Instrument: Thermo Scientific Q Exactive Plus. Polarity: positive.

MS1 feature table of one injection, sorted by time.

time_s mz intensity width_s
532 520.2749 6.8e5 5
532 812.4844 5.8e5 4
532 359.2205 5.5e5 4
533 415.2594 3.9e6 4
533 406.7461 2.6e6 4
533 398.2329 1.0e6 4
534 496.3219 8.9e5 4
534 488.2291 8.1e5 5
534 536.3113 7.3e5 4
535 303.1341 5.3e5 9
536 303.1704 1.8e6 6
536 547.3200 1.1e6 9
536 281.1020 9.8e5 4
536 324.2381 7.6e5 10
536 437.2906 5.1e5 4
538 267.1228 3.2e6 4
538 553.8300 2.9e6 6
538 545.3163 1.7e6 5
538 379.5714 1.4e6 3
538 390.9224 1.3e6 4
538 373.8961 1.2e6 3
538 285.1334 7.3e5 7
538 1136.6997 7.2e5 4
538 385.2469 7.0e5 4
538 249.1123 6.8e5 6
538 591.3829 6.2e5 3
538 579.8444 5.8e5 3
539 418.2126 2.1e6 3
540 422.2491 6.4e5 9
540 518.3352 6.1e5 4
541 428.7594 2.5e6 4
541 420.2460 7.7e5 4
541 558.3246 5.3e5 4
542 637.3230 1.4e6 3
542 659.3049 9.0e5 4
542 176.0707 5.5e5 5
543 569.3332 1.0e6 9
543 506.2230 7.2e5 12
543 341.1472 6.9e5 4
543 459.3035 5.6e5 4
